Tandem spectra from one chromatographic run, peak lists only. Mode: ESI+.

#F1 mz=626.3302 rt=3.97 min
m/z:
116.040, 183.127, 188.023, 206.036, 211.124, 273.120, 274.123, 301.117, 398.174, 623.032
abundance:
14, 75, 17, 26, 55, 100, 17, 59, 18, 15

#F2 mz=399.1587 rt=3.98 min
m/z:
167.036, 185.048, 195.035, 213.046, 248.101, 258.045, 266.113, 267.117, 325.129, 326.135
abundance:
10, 37, 6, 19, 17, 7, 100, 18, 13, 4

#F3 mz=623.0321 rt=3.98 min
m/z:
116.039, 183.127, 188.024, 206.036, 211.124, 273.120, 301.116, 398.174, 540.004, 623.032
abundance:
15, 76, 15, 23, 55, 100, 60, 18, 27, 26

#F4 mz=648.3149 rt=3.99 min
m/z:
183.128, 229.136, 244.111, 324.087, 348.179, 438.168, 505.251, 551.257, 552.262, 648.312
abundance:
3, 6, 4, 4, 6, 10, 10, 23, 8, 100

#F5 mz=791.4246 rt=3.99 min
m/z:
183.126, 211.124, 229.136, 230.140, 325.129, 326.133, 353.125, 354.127, 439.286, 450.182
abundance:
26, 17, 100, 12, 62, 13, 57, 12, 16, 11

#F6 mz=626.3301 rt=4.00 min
m/z:
116.039, 183.127, 188.023, 206.036, 211.124, 273.120, 274.123, 301.117, 398.174, 623.032
abundance:
14, 74, 17, 27, 51, 100, 17, 58, 18, 17

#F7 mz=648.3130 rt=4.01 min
m/z:
217.099, 229.136, 296.089, 324.087, 348.179, 438.172, 505.251, 551.257, 552.258, 648.313
abundance:
5, 5, 9, 17, 5, 8, 10, 26, 8, 100

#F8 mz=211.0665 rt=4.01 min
m/z:
98.026, 154.047, 167.036, 169.052, 170.055, 185.048, 192.047, 193.054, 194.056, 211.067
abundance:
9, 11, 20, 100, 9, 8, 9, 96, 8, 84

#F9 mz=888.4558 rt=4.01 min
m/z:
155.056, 229.136, 230.139, 286.161, 337.212, 359.150, 360.151, 383.220, 384.224, 506.225
abundance:
7, 54, 7, 17, 5, 24, 5, 100, 22, 5

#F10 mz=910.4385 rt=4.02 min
m/z:
211.123, 229.136, 244.112, 285.110, 326.195, 344.170, 383.219, 627.347, 797.353, 910.438
abundance:
4, 11, 3, 4, 4, 4, 9, 5, 9, 100

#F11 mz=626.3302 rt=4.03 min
m/z:
116.039, 183.127, 188.023, 206.036, 211.124, 273.120, 274.123, 301.116, 398.174, 623.032
abundance:
18, 76, 17, 27, 50, 100, 17, 57, 15, 55

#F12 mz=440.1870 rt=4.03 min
m/z:
167.036, 185.049, 186.053, 195.034, 213.046, 214.050, 266.113, 280.130, 281.133, 308.126
abundance:
10, 32, 5, 5, 24, 4, 14, 100, 23, 6

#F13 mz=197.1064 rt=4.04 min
m/z:
70.026, 98.026, 100.042, 108.036, 124.082, 141.109, 153.041, 154.047, 169.110, 197.105
abundance:
40, 32, 15, 38, 38, 10, 9, 100, 38, 57

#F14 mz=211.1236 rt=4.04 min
m/z:
98.027, 114.061, 138.099, 154.047, 167.035, 169.051, 170.056, 185.048, 193.054, 211.122
abundance:
10, 8, 12, 15, 19, 100, 8, 9, 84, 13

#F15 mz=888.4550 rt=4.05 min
m/z:
155.056, 229.136, 244.110, 286.164, 326.195, 344.171, 359.149, 360.181, 383.220, 384.221
abundance:
15, 84, 18, 23, 18, 15, 24, 14, 100, 24

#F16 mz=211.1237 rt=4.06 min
m/z:
70.026, 86.060, 98.026, 114.060, 138.100, 154.047, 167.036, 169.051, 193.054, 211.123
abundance:
11, 10, 19, 12, 16, 23, 22, 100, 80, 14

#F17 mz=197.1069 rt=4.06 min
m/z:
70.026, 72.042, 98.026, 100.042, 108.035, 124.082, 153.041, 154.048, 169.110, 197.106
abundance:
42, 21, 48, 13, 27, 50, 20, 100, 45, 48

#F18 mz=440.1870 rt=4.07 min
m/z:
167.036, 183.125, 185.048, 195.034, 211.123, 213.046, 280.130, 281.133, 308.127, 324.122
abundance:
11, 5, 27, 5, 5, 25, 100, 26, 6, 5

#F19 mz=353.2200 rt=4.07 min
m/z:
70.026, 116.041, 193.075, 203.081, 235.150, 259.154, 291.074, 335.209, 351.203, 353.219
abundance:
8, 7, 7, 11, 8, 8, 25, 10, 39, 100

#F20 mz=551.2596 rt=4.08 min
m/z:
147.049, 185.049, 213.046, 244.112, 264.097, 280.130, 281.133, 292.094, 308.126, 309.129
abundance:
6, 7, 9, 10, 9, 100, 22, 4, 29, 7

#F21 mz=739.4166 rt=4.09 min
m/z:
183.126, 211.124, 229.136, 230.140, 273.120, 274.123, 301.117, 302.119, 398.175, 439.286
abundance:
22, 15, 100, 14, 66, 14, 74, 15, 33, 10

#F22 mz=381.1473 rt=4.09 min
m/z:
105.001, 106.005, 146.008, 185.049, 186.079, 209.098, 231.105, 280.131, 304.107, 381.145
abundance:
100, 12, 13, 8, 5, 10, 20, 6, 16, 21

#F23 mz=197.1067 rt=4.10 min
m/z:
70.027, 72.043, 98.026, 100.041, 124.082, 141.110, 153.038, 154.048, 169.111, 197.106
abundance:
62, 13, 57, 14, 60, 11, 16, 100, 22, 36

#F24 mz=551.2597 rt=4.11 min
m/z:
147.050, 185.048, 213.046, 244.112, 264.098, 280.130, 281.133, 308.126, 309.130, 549.371
abundance:
5, 7, 11, 10, 5, 100, 22, 27, 7, 3

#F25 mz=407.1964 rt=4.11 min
m/z:
70.026, 120.049, 197.105, 211.124, 280.132, 308.108, 351.131, 352.137, 405.212, 407.197
abundance:
1, 2, 1, 2, 1, 2, 16, 3, 3, 100

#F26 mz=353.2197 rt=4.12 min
m/z:
70.027, 112.055, 116.039, 158.067, 208.092, 298.222, 335.210, 340.251, 351.204, 353.220
abundance:
11, 8, 10, 28, 10, 9, 15, 9, 24, 100

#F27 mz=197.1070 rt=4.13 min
m/z:
70.026, 72.042, 98.026, 100.042, 124.081, 137.043, 153.040, 154.047, 169.110, 197.106
abundance:
24, 20, 41, 18, 35, 10, 13, 100, 30, 47

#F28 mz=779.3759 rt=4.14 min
m/z:
226.100, 229.137, 280.130, 281.133, 308.127, 309.130, 310.134, 355.153, 472.236, 473.239
abundance:
11, 4, 76, 14, 100, 22, 3, 4, 15, 4

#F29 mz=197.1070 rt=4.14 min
m/z:
70.026, 72.042, 98.026, 124.082, 141.108, 153.039, 154.047, 155.049, 169.110, 197.107
abundance:
42, 14, 75, 49, 18, 31, 100, 14, 23, 58

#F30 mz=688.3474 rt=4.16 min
m/z:
183.127, 211.124, 229.136, 268.057, 326.196, 335.139, 336.142, 363.135, 364.139, 460.192
abundance:
39, 37, 9, 11, 15, 100, 22, 38, 9, 10

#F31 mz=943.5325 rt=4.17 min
m/z:
140.991, 147.039, 203.159, 217.175, 405.346, 423.355, 424.359, 441.366, 442.371, 599.393
abundance:
18, 19, 16, 17, 13, 100, 30, 86, 29, 14

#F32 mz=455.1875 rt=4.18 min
m/z:
167.036, 185.049, 195.035, 212.063, 213.046, 214.049, 280.130, 281.133, 296.090, 308.126
abundance:
11, 27, 7, 9, 26, 5, 100, 25, 23, 8

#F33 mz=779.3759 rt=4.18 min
m/z:
211.125, 226.100, 229.135, 244.114, 280.130, 281.132, 308.126, 309.127, 326.194, 472.235
abundance:
10, 12, 33, 10, 85, 17, 100, 19, 11, 9

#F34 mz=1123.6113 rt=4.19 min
m/z:
295.152, 344.171, 392.210, 472.235, 511.288, 539.284, 540.287, 583.323, 652.370, 653.373
abundance:
66, 65, 68, 28, 38, 100, 30, 58, 81, 34

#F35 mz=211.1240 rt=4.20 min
m/z:
70.026, 86.061, 98.026, 114.060, 121.047, 122.054, 138.099, 154.048, 169.053, 211.124
abundance:
27, 11, 26, 16, 16, 100, 30, 35, 10, 27

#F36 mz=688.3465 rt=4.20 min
m/z:
116.039, 183.126, 211.124, 229.136, 268.058, 326.195, 335.139, 336.142, 363.135, 364.137
abundance:
11, 34, 33, 16, 10, 15, 100, 23, 39, 9

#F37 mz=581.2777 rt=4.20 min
m/z:
215.119, 324.196, 395.688, 467.220, 508.737, 509.239, 531.744, 532.245, 532.747, 581.277
abundance:
41, 33, 18, 24, 27, 27, 76, 71, 22, 100

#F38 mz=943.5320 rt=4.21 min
m/z:
140.990, 147.039, 203.158, 217.174, 229.137, 423.355, 424.359, 441.368, 442.370, 599.392
abundance:
21, 17, 17, 16, 21, 100, 34, 92, 43, 21

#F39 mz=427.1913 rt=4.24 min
m/z:
167.036, 185.049, 195.034, 212.062, 213.046, 252.062, 262.117, 268.092, 280.130, 281.133
abundance:
13, 33, 8, 8, 24, 4, 4, 6, 100, 19

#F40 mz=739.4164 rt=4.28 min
m/z:
70.026, 183.127, 211.124, 229.136, 230.140, 273.119, 301.116, 302.119, 398.174, 439.286
abundance:
5, 17, 9, 100, 13, 28, 28, 7, 21, 8

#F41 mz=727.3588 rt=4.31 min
m/z:
116.040, 183.126, 211.124, 229.136, 307.070, 326.195, 374.152, 375.155, 402.148, 403.150
abundance:
9, 38, 42, 7, 9, 24, 100, 26, 42, 13

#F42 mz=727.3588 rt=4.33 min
m/z:
116.039, 183.126, 211.124, 307.070, 326.196, 374.153, 375.155, 402.148, 403.152, 499.205
abundance:
7, 37, 39, 12, 20, 100, 27, 35, 11, 8

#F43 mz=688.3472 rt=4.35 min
m/z:
116.039, 183.126, 211.124, 268.056, 326.196, 335.139, 336.142, 363.136, 364.138, 460.192
abundance:
12, 60, 53, 32, 18, 100, 24, 55, 15, 13

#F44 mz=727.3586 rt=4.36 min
m/z:
116.039, 183.126, 211.124, 229.136, 307.070, 326.195, 374.153, 375.155, 402.148, 403.153
abundance:
8, 37, 39, 7, 12, 21, 100, 26, 41, 13

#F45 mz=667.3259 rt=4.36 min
m/z:
167.036, 185.048, 213.046, 229.137, 264.097, 265.101, 266.103, 292.094, 293.097, 294.100
abundance:
1, 3, 4, 2, 100, 19, 2, 100, 23, 2

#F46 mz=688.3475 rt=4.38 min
m/z:
116.040, 183.127, 211.124, 268.057, 326.196, 335.140, 336.143, 363.136, 364.139, 460.193
abundance:
11, 59, 50, 31, 15, 100, 21, 55, 14, 11

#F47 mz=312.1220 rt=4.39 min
m/z:
167.036, 168.039, 181.054, 185.048, 186.052, 195.034, 213.046, 248.102, 266.113, 267.116
abundance:
62, 7, 4, 100, 13, 8, 27, 17, 51, 6

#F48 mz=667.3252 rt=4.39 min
m/z:
185.048, 213.046, 229.138, 264.097, 265.101, 266.104, 292.094, 293.098, 360.182, 473.270
abundance:
3, 4, 3, 100, 19, 2, 97, 22, 3, 3

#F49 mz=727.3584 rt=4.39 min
m/z:
116.039, 183.127, 211.124, 229.136, 307.070, 326.195, 374.152, 375.155, 402.148, 403.151
abundance:
11, 33, 43, 9, 8, 22, 100, 25, 42, 14

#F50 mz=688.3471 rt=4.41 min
m/z:
116.039, 183.126, 211.124, 229.137, 268.057, 326.196, 335.139, 336.143, 363.136, 364.139
abundance:
15, 62, 49, 10, 31, 14, 100, 23, 51, 14

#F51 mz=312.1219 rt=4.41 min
m/z:
167.036, 168.039, 181.052, 185.048, 186.052, 195.034, 213.046, 248.101, 266.113, 267.118
abundance:
57, 7, 4, 100, 11, 9, 29, 18, 60, 7

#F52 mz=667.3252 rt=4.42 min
m/z:
213.045, 229.135, 264.098, 265.102, 292.094, 293.098, 295.152, 360.178, 376.217, 473.271
abundance:
5, 6, 100, 21, 90, 24, 12, 5, 6, 17

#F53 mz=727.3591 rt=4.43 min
m/z:
116.039, 183.126, 211.124, 229.136, 307.071, 326.196, 374.152, 375.155, 402.148, 403.151
abundance:
9, 35, 53, 9, 8, 26, 100, 26, 49, 15

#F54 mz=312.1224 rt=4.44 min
m/z:
140.023, 167.036, 168.039, 185.048, 186.051, 195.032, 213.046, 248.101, 266.113, 268.082
abundance:
4, 67, 8, 100, 10, 7, 21, 13, 45, 5

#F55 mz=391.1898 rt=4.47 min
m/z:
211.059, 227.055, 318.118, 335.126, 359.159, 360.159, 374.182, 375.187, 389.214, 391.194
abundance:
25, 7, 8, 20, 38, 9, 65, 19, 15, 100

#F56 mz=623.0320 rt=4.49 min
m/z:
331.943, 393.963, 413.969, 415.966, 455.982, 475.989, 477.985, 540.003, 558.015, 623.031
abundance:
14, 24, 16, 14, 19, 23, 40, 100, 34, 81

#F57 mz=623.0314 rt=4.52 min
m/z:
331.942, 393.962, 413.971, 415.966, 455.982, 475.990, 477.985, 540.004, 558.015, 623.032
abundance:
14, 25, 17, 15, 20, 24, 40, 100, 36, 81

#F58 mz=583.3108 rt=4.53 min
m/z:
116.040, 183.127, 211.124, 326.197, 437.187, 438.191, 459.221, 487.216, 515.212, 516.216
abundance:
19, 18, 10, 7, 100, 23, 6, 17, 13, 5

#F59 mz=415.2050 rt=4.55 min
m/z:
91.019, 103.021, 104.029, 107.053, 117.039, 119.055, 120.058, 133.038, 135.052, 136.057
abundance:
6, 1, 1, 13, 2, 100, 14, 2, 15, 1

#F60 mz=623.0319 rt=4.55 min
m/z:
331.942, 393.963, 413.969, 415.966, 455.984, 475.989, 477.986, 540.004, 558.015, 623.032
abundance:
12, 21, 13, 15, 20, 21, 37, 100, 30, 88

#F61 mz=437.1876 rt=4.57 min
m/z:
166.997, 303.108, 304.109, 397.172, 398.176, 415.184, 435.269, 437.187
abundance:
1, 2, 1, 14, 3, 2, 1, 100

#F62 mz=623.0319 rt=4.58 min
m/z:
331.942, 393.963, 413.970, 415.965, 455.982, 475.989, 477.985, 540.004, 558.015, 623.031
abundance:
10, 24, 14, 14, 22, 23, 36, 100, 31, 88

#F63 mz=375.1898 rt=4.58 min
m/z:
179.029, 211.059, 302.120, 319.124, 343.162, 344.165, 358.186, 359.190, 360.187, 375.190
abundance:
6, 17, 5, 11, 49, 13, 83, 24, 5, 100

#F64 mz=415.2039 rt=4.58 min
m/z:
91.019, 104.029, 107.053, 117.038, 119.055, 120.058, 133.037, 135.052, 136.056, 375.189
abundance:
3, 2, 10, 2, 100, 11, 2, 12, 2, 2

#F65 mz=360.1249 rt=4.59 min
m/z:
130.971, 167.035, 185.048, 186.051, 195.032, 213.046, 285.125, 303.134, 314.117, 343.162
abundance:
10, 54, 100, 16, 11, 30, 9, 7, 36, 10

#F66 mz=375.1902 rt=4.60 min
m/z:
179.029, 211.058, 302.120, 319.124, 343.162, 344.166, 358.187, 359.190, 360.187, 375.190
abundance:
10, 21, 7, 12, 72, 19, 100, 29, 7, 99

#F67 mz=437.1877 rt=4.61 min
m/z:
183.126, 303.106, 375.191, 397.173, 398.176, 399.174, 415.186, 416.186, 435.273, 437.187
abundance:
2, 2, 5, 100, 21, 3, 22, 6, 4, 70

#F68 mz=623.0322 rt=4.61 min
m/z:
331.943, 393.962, 413.969, 415.966, 455.982, 475.989, 477.985, 540.003, 558.015, 623.031
abundance:
11, 23, 14, 15, 18, 20, 35, 100, 29, 87

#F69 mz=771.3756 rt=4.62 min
m/z:
124.991, 395.222, 397.173, 398.176, 399.173, 399.242, 415.184, 416.187, 417.182, 437.189
abundance:
1, 1, 100, 28, 8, 1, 22, 6, 1, 1

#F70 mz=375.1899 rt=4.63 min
m/z:
179.029, 211.058, 302.120, 319.124, 343.162, 344.165, 358.186, 359.189, 360.186, 375.189
abundance:
9, 20, 7, 12, 65, 18, 96, 27, 6, 100

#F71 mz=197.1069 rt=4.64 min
m/z:
70.026, 98.026, 100.041, 120.998, 124.083, 141.113, 153.041, 154.047, 169.109, 197.107
abundance:
27, 48, 13, 11, 40, 10, 15, 100, 28, 43

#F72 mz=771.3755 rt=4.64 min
m/z:
397.173, 398.176, 399.178, 399.245, 400.172, 401.267, 415.184, 416.185, 418.192, 509.223
abundance:
100, 27, 9, 4, 2, 1, 21, 5, 1, 1

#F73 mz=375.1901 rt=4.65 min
m/z:
130.972, 179.030, 211.058, 302.120, 319.124, 343.162, 344.165, 358.186, 359.190, 375.189
abundance:
6, 8, 20, 8, 10, 76, 19, 100, 25, 80

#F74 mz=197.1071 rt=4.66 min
m/z:
70.026, 72.042, 98.027, 100.042, 124.082, 141.112, 153.039, 154.047, 169.108, 197.107
abundance:
45, 17, 42, 14, 44, 9, 13, 100, 19, 22

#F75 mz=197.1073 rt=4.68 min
m/z:
70.026, 72.043, 98.025, 100.042, 124.082, 141.112, 153.039, 154.047, 169.110, 197.107
abundance:
56, 14, 66, 13, 47, 22, 19, 100, 26, 51

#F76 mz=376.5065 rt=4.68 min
m/z:
84.045, 130.973, 131.056, 148.986, 166.997, 211.059, 223.031, 343.161, 358.185, 359.191
abundance:
10, 50, 10, 46, 15, 18, 55, 18, 100, 11

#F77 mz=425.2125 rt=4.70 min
m/z:
130.972, 148.985, 166.996, 185.048, 212.061, 213.045, 266.113, 280.130, 281.133, 393.962
abundance:
71, 47, 23, 42, 17, 27, 44, 100, 33, 17

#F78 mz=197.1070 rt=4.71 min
m/z:
70.026, 72.042, 98.026, 105.000, 124.083, 141.112, 153.039, 154.047, 169.108, 197.108
abundance:
73, 18, 69, 21, 58, 17, 21, 100, 46, 49

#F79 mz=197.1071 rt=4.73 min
m/z:
70.026, 72.043, 91.021, 98.027, 105.001, 124.082, 153.038, 154.048, 169.109, 197.108
abundance:
42, 28, 23, 59, 35, 48, 20, 100, 34, 27

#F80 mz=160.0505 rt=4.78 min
m/z:
111.995, 115.022, 117.028, 130.036, 131.042, 132.052, 142.039, 143.047, 158.036, 160.050
abundance:
8, 29, 20, 100, 10, 31, 9, 19, 11, 33

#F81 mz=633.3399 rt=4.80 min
m/z:
116.039, 183.126, 211.123, 213.047, 229.138, 280.130, 281.132, 308.126, 309.130, 326.194
abundance:
5, 10, 7, 5, 8, 100, 17, 60, 12, 8

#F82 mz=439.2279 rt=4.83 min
m/z:
167.037, 183.125, 185.048, 212.063, 213.047, 262.118, 280.129, 281.133, 308.126, 437.187
abundance:
6, 5, 18, 15, 22, 8, 100, 26, 8, 20

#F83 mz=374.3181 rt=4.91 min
m/z:
98.940, 130.972, 148.985, 166.996, 185.006, 223.029, 255.216, 256.218, 338.206
abundance:
6, 34, 23, 12, 6, 9, 100, 18, 4

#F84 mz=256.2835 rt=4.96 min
m/z:
97.031, 112.958, 124.047, 130.972, 141.046, 148.985, 155.037, 167.105, 197.110, 256.284
abundance:
3, 3, 3, 15, 3, 13, 3, 3, 3, 100

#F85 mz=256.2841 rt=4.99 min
m/z:
82.945, 112.960, 116.957, 130.973, 148.984, 167.000, 192.067, 195.091, 256.284
abundance:
4, 3, 2, 14, 9, 4, 2, 2, 100

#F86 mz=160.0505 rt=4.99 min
m/z:
92.986, 115.024, 117.027, 118.036, 130.036, 132.051, 142.038, 143.046, 158.036, 160.050
abundance:
14, 24, 12, 5, 100, 29, 8, 24, 8, 38

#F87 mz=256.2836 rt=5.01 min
m/z:
98.942, 112.960, 128.034, 130.975, 148.986, 167.000, 184.952, 229.044, 256.284
abundance:
5, 4, 3, 14, 10, 3, 3, 4, 100

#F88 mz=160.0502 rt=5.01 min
m/z:
83.979, 92.987, 115.022, 120.023, 130.036, 131.038, 132.051, 142.036, 143.046, 160.050
abundance:
6, 9, 9, 6, 100, 6, 17, 11, 26, 23

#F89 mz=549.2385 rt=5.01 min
m/z:
326.197, 419.173, 437.183, 457.186, 458.191, 475.198, 476.206, 493.211, 547.209, 547.359
abundance:
12, 14, 14, 25, 11, 100, 32, 26, 12, 29

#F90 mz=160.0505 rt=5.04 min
m/z:
92.985, 103.022, 115.024, 118.032, 120.025, 130.036, 130.972, 132.051, 143.045, 160.051
abundance:
6, 5, 6, 7, 6, 100, 9, 16, 16, 34

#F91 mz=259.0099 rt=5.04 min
m/z:
98.941, 100.957, 112.960, 130.972, 148.986, 166.999, 184.966, 223.030, 256.285, 257.289
abundance:
8, 10, 8, 100, 60, 29, 8, 11, 24, 7

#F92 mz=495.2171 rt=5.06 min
m/z:
105.001, 106.003, 130.977, 211.058, 373.171, 439.155, 440.153, 478.211, 493.294, 495.215
abundance:
47, 6, 4, 9, 4, 14, 7, 5, 4, 100

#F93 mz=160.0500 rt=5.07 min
m/z:
92.987, 105.037, 112.958, 115.022, 117.027, 130.036, 131.041, 132.052, 143.046, 160.050
abundance:
15, 5, 5, 32, 10, 100, 14, 16, 25, 34

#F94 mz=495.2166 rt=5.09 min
m/z:
105.001, 106.004, 126.991, 154.989, 196.068, 211.058, 374.178, 439.152, 440.157, 495.215
abundance:
74, 5, 4, 7, 4, 20, 6, 16, 8, 100

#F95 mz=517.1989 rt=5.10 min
m/z:
86.062, 116.039, 130.972, 148.983, 184.051, 201.108, 333.068, 515.295, 515.370, 517.201
abundance:
2, 4, 6, 3, 5, 3, 3, 3, 12, 100

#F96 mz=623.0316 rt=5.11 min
m/z:
331.942, 393.963, 413.970, 415.966, 455.982, 475.990, 477.984, 540.004, 558.015, 623.031
abundance:
13, 24, 15, 16, 22, 25, 40, 100, 34, 85

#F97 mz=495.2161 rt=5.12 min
m/z:
105.001, 106.003, 211.057, 230.140, 419.172, 439.153, 440.151, 475.197, 493.310, 495.217
abundance:
60, 7, 5, 4, 6, 16, 10, 9, 36, 100

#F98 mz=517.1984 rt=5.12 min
m/z:
130.971, 148.987, 184.047, 217.107, 246.960, 345.127, 515.290, 515.366, 517.198
abundance:
9, 11, 7, 4, 8, 4, 12, 17, 100

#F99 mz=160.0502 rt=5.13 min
m/z:
92.985, 103.018, 115.023, 117.026, 130.036, 131.041, 132.053, 142.039, 143.044, 160.051
abundance:
7, 7, 11, 12, 100, 14, 17, 9, 34, 35

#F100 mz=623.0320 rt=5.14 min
m/z:
331.943, 393.962, 413.970, 415.965, 455.983, 475.989, 477.985, 540.004, 558.016, 623.032
abundance:
13, 23, 14, 14, 18, 21, 37, 100, 33, 79

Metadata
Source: Staphylococcus sp.
Mass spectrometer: impact HD
This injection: medium: TSB; setting: human skin isolate; material: culture extract of skin isolate; extract: SPE HLB, 100% MeOH elution
Dataset: Human Skin Microbiome Isolates
